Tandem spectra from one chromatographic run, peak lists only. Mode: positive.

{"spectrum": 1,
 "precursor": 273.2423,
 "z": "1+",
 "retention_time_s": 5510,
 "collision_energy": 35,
 "mz": [158.153, 163.190, 169.073, 181.234, 189.055, 215.050, 227.263, 229.173, 237.246, 245.191, 255.134],
 "intensity": [6, 16, 10, 2, 3, 3, 8, 10, 16, 5, 100]}

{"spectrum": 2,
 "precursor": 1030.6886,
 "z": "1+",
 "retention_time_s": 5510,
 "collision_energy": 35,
 "mz": [291.215, 299.271, 335.107, 353.196, 379.178, 425.296, 431.470, 529.546, 573.113, 617.148, 689.261, 793.322, 820.875, 886.997, 925.239, 968.104, 969.580, 1012.904, 1013.512],
 "intensity": [4, 4, 5, 3, 3, 3, 4, 5, 7, 12, 7, 12, 7, 9, 3, 5, 11, 12, 100]}

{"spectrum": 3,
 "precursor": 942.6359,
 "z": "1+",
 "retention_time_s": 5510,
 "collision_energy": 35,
 "mz": [299.336, 335.090, 385.396, 397.422, 469.238, 557.454, 617.756, 711.512, 779.977, 780.946, 793.669, 881.486, 923.852, 925.326],
 "intensity": [3, 4, 2, 6, 4, 7, 3, 3, 4, 3, 4, 6, 5, 100]}

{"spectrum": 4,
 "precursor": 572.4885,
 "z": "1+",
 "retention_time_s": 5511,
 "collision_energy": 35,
 "mz": [299.268, 300.286, 327.258, 328.291, 355.282, 356.322, 383.395, 384.421, 388.217, 411.386, 412.392, 439.419, 440.454, 537.419],
 "intensity": [18, 4, 79, 23, 13, 7, 33, 14, 2, 19, 8, 100, 45, 3]}

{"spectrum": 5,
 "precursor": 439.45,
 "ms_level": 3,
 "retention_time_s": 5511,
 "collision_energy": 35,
 "mz": [126.754, 137.091, 154.947, 182.844, 210.950, 224.952, 238.836],
 "intensity": [12, 15, 11, 32, 100, 6, 24]}

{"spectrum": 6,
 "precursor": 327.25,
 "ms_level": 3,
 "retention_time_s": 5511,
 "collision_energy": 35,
 "mz": [95.050, 98.896, 126.943, 155.013],
 "intensity": [10, 39, 6, 100]}

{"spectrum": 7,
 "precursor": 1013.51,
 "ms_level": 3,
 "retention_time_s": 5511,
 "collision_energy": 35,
 "mz": [947.788],
 "intensity": [100]}

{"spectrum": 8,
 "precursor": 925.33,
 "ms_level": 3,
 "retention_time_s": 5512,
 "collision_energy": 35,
 "mz": [542.716],
 "intensity": [100]}

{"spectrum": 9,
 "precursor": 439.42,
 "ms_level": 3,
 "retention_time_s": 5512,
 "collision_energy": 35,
 "mz": [137.130, 210.996, 280.135],
 "intensity": [22, 100, 12]}

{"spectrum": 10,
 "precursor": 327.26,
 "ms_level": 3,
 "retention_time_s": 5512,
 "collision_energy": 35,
 "mz": [99.017, 137.102, 154.923],
 "intensity": [6, 5, 100]}

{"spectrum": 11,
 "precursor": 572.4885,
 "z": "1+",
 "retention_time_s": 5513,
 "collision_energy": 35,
 "mz": [299.292, 327.251, 355.296, 383.432, 411.436, 439.443, 554.372],
 "intensity": [17, 58, 20, 26, 17, 100, 3]}

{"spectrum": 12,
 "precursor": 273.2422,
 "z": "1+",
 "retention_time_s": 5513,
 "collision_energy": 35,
 "mz": [117.126, 145.083, 164.794, 189.177, 226.934, 255.311],
 "intensity": [6, 4, 16, 3, 12, 100]}

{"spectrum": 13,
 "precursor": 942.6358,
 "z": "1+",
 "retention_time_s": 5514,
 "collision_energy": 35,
 "mz": [299.068, 307.178, 309.036, 354.354, 361.119, 444.183, 449.282, 485.067, 497.069, 557.026, 574.319, 602.609, 618.378, 688.542, 780.875, 820.310, 838.575, 882.471, 907.612, 908.404, 925.406, 926.535],
 "intensity": [10, 2, 3, 6, 3, 3, 5, 3, 3, 3, 2, 4, 4, 5, 3, 2, 3, 6, 4, 4, 32, 100]}

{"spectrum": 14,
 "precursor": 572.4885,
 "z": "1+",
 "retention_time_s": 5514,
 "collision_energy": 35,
 "mz": [299.243, 300.242, 327.210, 328.367, 355.363, 356.369, 383.368, 384.427, 411.348, 412.354, 439.413, 440.431, 515.576, 555.203],
 "intensity": [16, 8, 68, 26, 18, 10, 30, 20, 19, 14, 100, 87, 4, 5]}

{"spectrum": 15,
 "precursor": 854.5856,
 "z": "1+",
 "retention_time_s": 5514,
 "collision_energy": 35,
 "mz": [279.237, 309.138, 335.308, 352.871, 370.854, 425.079, 467.449, 485.546, 529.624, 556.975, 573.164, 617.212, 645.380, 749.029, 793.368, 835.881, 837.338],
 "intensity": [4, 2, 12, 9, 13, 13, 2, 6, 13, 3, 4, 4, 2, 5, 6, 5, 100]}

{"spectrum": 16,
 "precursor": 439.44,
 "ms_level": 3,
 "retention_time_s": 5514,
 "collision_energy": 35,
 "mz": [139.094, 155.055, 183.156, 211.128, 229.222, 238.252, 239.068, 297.708],
 "intensity": [7, 50, 27, 100, 11, 6, 3, 22]}

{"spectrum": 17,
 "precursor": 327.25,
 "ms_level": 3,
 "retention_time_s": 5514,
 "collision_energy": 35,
 "mz": [98.922, 136.953, 154.993, 182.908],
 "intensity": [21, 11, 100, 4]}

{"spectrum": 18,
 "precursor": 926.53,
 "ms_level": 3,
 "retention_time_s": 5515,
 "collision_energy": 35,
 "mz": [292.138, 686.582, 864.358, 882.128, 896.765],
 "intensity": [34, 20, 79, 73, 100]}

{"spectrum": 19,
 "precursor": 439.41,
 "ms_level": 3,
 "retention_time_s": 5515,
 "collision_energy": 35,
 "mz": [155.110, 184.288, 211.102, 308.341, 347.468],
 "intensity": [100, 71, 12, 16, 16]}

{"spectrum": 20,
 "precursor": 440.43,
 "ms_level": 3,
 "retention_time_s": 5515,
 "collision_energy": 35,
 "mz": [212.014, 239.266, 410.090],
 "intensity": [100, 11, 15]}

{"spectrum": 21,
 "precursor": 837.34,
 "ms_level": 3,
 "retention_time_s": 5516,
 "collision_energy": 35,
 "mz": [224.704, 573.290, 630.521, 660.984, 711.872, 820.591],
 "intensity": [22, 18, 42, 23, 72, 100]}

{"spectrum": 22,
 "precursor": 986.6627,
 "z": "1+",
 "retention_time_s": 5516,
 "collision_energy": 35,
 "mz": [291.130, 317.185, 353.193, 485.234, 529.184, 749.696, 843.505, 925.580, 969.419],
 "intensity": [3, 3, 4, 2, 3, 3, 4, 5, 100]}

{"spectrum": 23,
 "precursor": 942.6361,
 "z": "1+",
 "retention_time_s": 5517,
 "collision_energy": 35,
 "mz": [305.110, 336.216, 441.264, 459.189, 468.346, 529.943, 573.365, 644.409, 645.290, 794.801, 881.076, 882.534, 925.706, 926.467],
 "intensity": [9, 5, 17, 6, 7, 14, 5, 19, 7, 5, 11, 4, 32, 100]}

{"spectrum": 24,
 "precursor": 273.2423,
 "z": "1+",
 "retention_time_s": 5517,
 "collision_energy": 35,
 "mz": [180.176, 181.081, 203.089, 217.133, 236.996, 255.178],
 "intensity": [58, 23, 14, 11, 16, 100]}

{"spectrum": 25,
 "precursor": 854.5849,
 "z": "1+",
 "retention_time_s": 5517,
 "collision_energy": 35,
 "mz": [291.273, 309.102, 441.069, 529.454, 573.251, 601.388, 617.243, 645.605, 711.585, 749.213, 793.086, 837.348],
 "intensity": [8, 4, 6, 3, 2, 2, 3, 4, 2, 5, 4, 100]}

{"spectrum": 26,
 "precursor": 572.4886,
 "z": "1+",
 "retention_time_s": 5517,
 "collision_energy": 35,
 "mz": [299.211, 300.278, 327.220, 328.303, 355.344, 356.364, 383.409, 384.393, 411.396, 412.427, 439.422, 440.409],
 "intensity": [26, 11, 80, 18, 22, 11, 33, 14, 23, 6, 100, 58]}

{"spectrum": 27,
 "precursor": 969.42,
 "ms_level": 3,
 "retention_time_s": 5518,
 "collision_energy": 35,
 "mz": [783.741],
 "intensity": [100]}

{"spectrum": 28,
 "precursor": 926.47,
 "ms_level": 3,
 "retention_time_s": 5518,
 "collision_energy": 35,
 "mz": [252.581, 433.234],
 "intensity": [45, 100]}

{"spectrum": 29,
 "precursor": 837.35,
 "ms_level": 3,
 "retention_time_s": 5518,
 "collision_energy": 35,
 "mz": [335.559],
 "intensity": [100]}

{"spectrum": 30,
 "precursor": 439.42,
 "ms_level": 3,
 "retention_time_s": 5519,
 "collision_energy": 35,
 "mz": [126.869, 155.044, 165.136, 183.003, 210.945, 323.424, 423.395],
 "intensity": [11, 100, 14, 68, 91, 22, 16]}

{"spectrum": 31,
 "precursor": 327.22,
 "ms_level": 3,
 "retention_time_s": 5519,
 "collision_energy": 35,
 "mz": [95.126, 98.882, 126.988, 154.928, 156.879, 321.128],
 "intensity": [15, 16, 5, 100, 2, 7]}

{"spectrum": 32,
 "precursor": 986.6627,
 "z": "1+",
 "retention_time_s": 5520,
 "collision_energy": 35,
 "mz": [291.195, 335.207, 441.322, 513.270, 529.187, 881.518, 924.570, 925.471, 969.423],
 "intensity": [6, 3, 3, 3, 3, 6, 2, 7, 100]}

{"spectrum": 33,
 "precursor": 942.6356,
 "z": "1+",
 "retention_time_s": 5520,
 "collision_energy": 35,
 "mz": [279.243, 289.206, 291.313, 292.247, 308.947, 335.084, 336.122, 441.167, 511.249, 529.085, 530.232, 555.614, 557.405, 617.260, 618.459, 661.252, 838.163, 881.496, 882.287, 925.398, 926.417, 927.048],
 "intensity": [6, 4, 14, 3, 5, 10, 6, 3, 4, 6, 4, 4, 4, 9, 5, 4, 6, 7, 6, 100, 91, 4]}

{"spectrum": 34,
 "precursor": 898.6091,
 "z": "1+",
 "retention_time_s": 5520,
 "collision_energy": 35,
 "mz": [289.311, 291.262, 307.206, 317.167, 335.265, 378.956, 397.251, 425.043, 441.404, 485.396, 513.148, 529.414, 573.491, 617.335, 755.635, 793.478, 880.877, 881.524, 884.940],
 "intensity": [3, 2, 2, 5, 4, 2, 6, 4, 3, 3, 3, 2, 3, 2, 2, 4, 19, 100, 4]}

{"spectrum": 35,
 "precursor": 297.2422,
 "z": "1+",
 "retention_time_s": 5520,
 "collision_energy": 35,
 "mz": [261.193, 279.176],
 "intensity": [7, 100]}

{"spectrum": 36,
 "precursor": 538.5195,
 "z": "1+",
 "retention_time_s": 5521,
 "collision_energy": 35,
 "mz": [383.344, 397.663, 520.456],
 "intensity": [3, 2, 100]}

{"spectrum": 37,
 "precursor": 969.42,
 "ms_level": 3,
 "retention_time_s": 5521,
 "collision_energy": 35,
 "mz": [333.170, 680.741, 766.920],
 "intensity": [21, 23, 100]}

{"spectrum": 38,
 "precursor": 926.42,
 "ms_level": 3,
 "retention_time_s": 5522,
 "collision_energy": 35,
 "mz": [275.595, 335.014, 350.657, 441.172, 529.430, 763.461, 793.272, 881.391],
 "intensity": [38, 12, 45, 13, 11, 28, 11, 100]}

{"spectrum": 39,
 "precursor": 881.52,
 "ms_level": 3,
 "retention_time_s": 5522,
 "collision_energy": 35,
 "mz": [352.962, 531.962, 572.966],
 "intensity": [37, 100, 52]}

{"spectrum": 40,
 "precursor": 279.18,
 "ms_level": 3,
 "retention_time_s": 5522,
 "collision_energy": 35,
 "mz": [98.960, 121.023, 135.244, 136.990, 141.173, 147.000, 150.986, 163.060, 165.090, 167.116, 173.105, 177.047, 181.041, 187.044, 195.157, 203.277, 215.361, 219.109, 233.209, 243.224, 251.117, 261.231],
 "intensity": [2, 4, 2, 5, 3, 11, 4, 20, 25, 4, 8, 6, 9, 3, 3, 3, 4, 5, 10, 57, 8, 100]}

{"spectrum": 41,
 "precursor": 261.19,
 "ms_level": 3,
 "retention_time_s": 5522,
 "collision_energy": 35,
 "mz": [90.844, 111.169, 112.666, 119.258, 143.725, 145.024, 149.209, 203.349, 214.984, 243.161],
 "intensity": [12, 30, 6, 35, 6, 14, 5, 9, 12, 100]}

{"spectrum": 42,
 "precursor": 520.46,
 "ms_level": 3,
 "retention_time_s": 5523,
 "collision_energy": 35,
 "mz": [236.262, 264.308, 282.302, 490.442, 502.496],
 "intensity": [10, 100, 6, 13, 48]}

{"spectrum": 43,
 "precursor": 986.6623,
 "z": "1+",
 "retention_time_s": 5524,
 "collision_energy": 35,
 "mz": [291.262, 309.189, 379.320, 448.880, 485.397, 487.801, 557.351, 573.207, 601.569, 643.249, 705.209, 775.638, 786.016, 796.305, 837.732, 843.607, 922.329, 925.338, 950.948, 968.885, 969.501, 979.623],
 "intensity": [7, 5, 6, 3, 3, 3, 7, 3, 9, 6, 3, 3, 3, 3, 3, 9, 6, 14, 4, 29, 100, 4]}

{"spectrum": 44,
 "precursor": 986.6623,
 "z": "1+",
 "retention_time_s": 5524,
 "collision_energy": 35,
 "mz": [291.194, 297.138, 310.077, 333.388, 352.988, 380.112, 441.232, 465.240, 485.094, 529.109, 557.433, 643.227, 662.244, 731.826, 744.887, 820.007, 838.354, 925.635, 926.330, 955.833, 969.362, 970.413],
 "intensity": [8, 4, 4, 4, 4, 7, 4, 4, 10, 11, 4, 6, 6, 6, 3, 3, 3, 6, 6, 3, 100, 63]}

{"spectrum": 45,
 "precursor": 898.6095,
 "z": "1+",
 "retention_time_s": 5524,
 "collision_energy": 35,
 "mz": [291.340, 309.042, 323.178, 335.163, 367.018, 403.078, 484.876, 485.478, 487.241, 601.360, 661.504, 755.142, 796.694, 881.499],
 "intensity": [12, 7, 5, 6, 7, 5, 5, 4, 3, 5, 3, 4, 3, 100]}

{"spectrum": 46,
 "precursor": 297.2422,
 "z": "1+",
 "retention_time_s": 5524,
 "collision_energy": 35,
 "mz": [261.283, 279.203],
 "intensity": [6, 100]}

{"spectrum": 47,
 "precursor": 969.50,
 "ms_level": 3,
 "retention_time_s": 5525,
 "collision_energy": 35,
 "mz": [705.797],
 "intensity": [100]}

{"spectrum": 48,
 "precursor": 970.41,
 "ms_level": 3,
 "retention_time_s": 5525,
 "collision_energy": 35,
 "mz": [305.309, 573.534, 705.302, 733.500, 925.605, 926.788],
 "intensity": [28, 61, 22, 100, 46, 31]}

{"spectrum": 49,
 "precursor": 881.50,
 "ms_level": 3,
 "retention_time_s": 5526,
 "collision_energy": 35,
 "mz": [755.516, 837.564, 863.438],
 "intensity": [27, 100, 25]}

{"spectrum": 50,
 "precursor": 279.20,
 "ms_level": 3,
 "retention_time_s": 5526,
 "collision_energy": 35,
 "mz": [95.062, 136.964, 147.001, 151.048, 159.130, 161.092, 163.146, 165.018, 172.962, 175.115, 177.307, 181.113, 187.345, 195.178, 209.163, 219.186, 223.236, 233.182, 237.118, 243.218, 251.211, 261.289],
 "intensity": [4, 6, 6, 3, 3, 6, 10, 17, 3, 3, 3, 2, 3, 4, 3, 2, 2, 8, 3, 42, 2, 100]}

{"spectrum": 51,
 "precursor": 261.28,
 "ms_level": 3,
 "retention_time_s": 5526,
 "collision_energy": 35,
 "mz": [139.125, 147.032, 160.992, 162.855, 165.143, 186.947, 189.417, 201.113, 215.150, 243.213],
 "intensity": [2, 3, 8, 8, 9, 16, 2, 5, 13, 100]}

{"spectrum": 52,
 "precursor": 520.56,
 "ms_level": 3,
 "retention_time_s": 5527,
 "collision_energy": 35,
 "mz": [236.241, 247.519, 250.400, 256.375, 264.388, 281.278, 282.357, 461.321, 477.241, 502.386, 503.007],
 "intensity": [11, 3, 3, 7, 100, 4, 5, 4, 5, 51, 3]}

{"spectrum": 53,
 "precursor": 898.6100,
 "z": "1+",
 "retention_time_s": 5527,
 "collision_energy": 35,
 "mz": [291.132, 317.185, 335.265, 397.041, 484.866, 529.396, 573.251, 601.198, 687.260, 749.400, 755.093, 793.305, 837.580, 881.361],
 "intensity": [6, 3, 5, 2, 3, 2, 2, 2, 2, 3, 3, 2, 4, 100]}

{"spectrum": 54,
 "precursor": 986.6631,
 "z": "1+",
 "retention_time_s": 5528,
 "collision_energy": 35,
 "mz": [292.341, 305.022, 318.211, 334.885, 378.936, 398.067, 406.216, 415.397, 440.770, 442.203, 502.210, 512.237, 513.032, 529.526, 535.504, 617.184, 642.947, 687.625, 863.223, 969.430, 970.437],
 "intensity": [5, 6, 6, 9, 10, 2, 3, 4, 4, 2, 11, 2, 2, 3, 5, 3, 7, 2, 5, 79, 100]}

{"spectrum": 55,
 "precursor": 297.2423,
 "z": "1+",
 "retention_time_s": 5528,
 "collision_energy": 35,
 "mz": [243.297, 261.268, 279.283],
 "intensity": [2, 5, 100]}

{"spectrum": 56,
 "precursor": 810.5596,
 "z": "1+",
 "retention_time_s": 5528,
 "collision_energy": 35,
 "mz": [233.064, 278.994, 291.291, 309.313, 335.249, 343.019, 378.707, 397.342, 425.524, 440.749, 448.795, 479.227, 485.194, 556.991, 641.672, 661.305, 667.597, 669.365, 705.230, 749.584, 792.277, 793.401],
 "intensity": [4, 5, 4, 5, 8, 4, 2, 5, 4, 2, 2, 3, 4, 4, 3, 3, 4, 3, 5, 3, 14, 100]}

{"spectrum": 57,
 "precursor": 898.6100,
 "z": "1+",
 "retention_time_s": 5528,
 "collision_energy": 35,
 "mz": [276.937, 291.241, 318.913, 335.154, 343.069, 353.304, 397.749, 426.102, 441.049, 442.106, 449.495, 459.352, 470.266, 485.122, 491.185, 493.565, 529.126, 679.217, 776.521, 838.652, 881.537, 882.444],
 "intensity": [3, 10, 5, 4, 3, 6, 3, 4, 6, 5, 3, 3, 4, 2, 3, 3, 3, 3, 3, 3, 96, 100]}

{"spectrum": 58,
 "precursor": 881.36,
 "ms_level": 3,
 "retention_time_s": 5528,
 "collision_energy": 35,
 "mz": [261.374, 357.411, 367.204, 597.030],
 "intensity": [46, 66, 89, 100]}

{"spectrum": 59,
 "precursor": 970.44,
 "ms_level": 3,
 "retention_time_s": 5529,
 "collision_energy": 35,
 "mz": [305.807, 317.500, 330.048, 395.267, 449.463, 491.578, 573.084, 616.735, 643.409, 686.373, 687.597],
 "intensity": [31, 22, 22, 15, 29, 21, 61, 12, 27, 13, 100]}

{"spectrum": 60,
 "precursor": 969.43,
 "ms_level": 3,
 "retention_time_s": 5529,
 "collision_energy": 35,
 "mz": [400.788, 577.922, 726.568],
 "intensity": [100, 20, 75]}

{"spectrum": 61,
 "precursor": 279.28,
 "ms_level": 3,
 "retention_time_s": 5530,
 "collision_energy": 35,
 "mz": [123.097, 131.069, 135.000, 137.065, 141.034, 147.156, 149.056, 151.072, 159.013, 161.042, 163.023, 165.157, 173.081, 177.114, 181.246, 187.311, 191.260, 209.232, 233.157, 243.268, 251.185, 261.295],
 "intensity": [3, 3, 3, 3, 4, 5, 5, 4, 4, 5, 8, 17, 7, 3, 4, 4, 2, 4, 8, 46, 4, 100]}

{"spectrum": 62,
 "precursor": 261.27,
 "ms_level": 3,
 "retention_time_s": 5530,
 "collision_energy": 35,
 "mz": [85.193, 97.045, 98.918, 112.969, 118.761, 137.063, 148.999, 160.967, 163.182, 171.017, 173.024, 174.817, 187.205, 201.830, 233.158, 243.229, 250.478],
 "intensity": [4, 3, 5, 2, 13, 3, 3, 11, 5, 5, 17, 2, 11, 3, 14, 100, 4]}

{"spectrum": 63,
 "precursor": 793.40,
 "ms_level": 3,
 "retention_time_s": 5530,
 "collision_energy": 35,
 "mz": [275.434, 291.431, 334.753, 403.353],
 "intensity": [21, 66, 76, 100]}

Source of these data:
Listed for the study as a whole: food metagenome, blank sample
Mass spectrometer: LTQ-FT (Thermo Fisher Scientific)
Run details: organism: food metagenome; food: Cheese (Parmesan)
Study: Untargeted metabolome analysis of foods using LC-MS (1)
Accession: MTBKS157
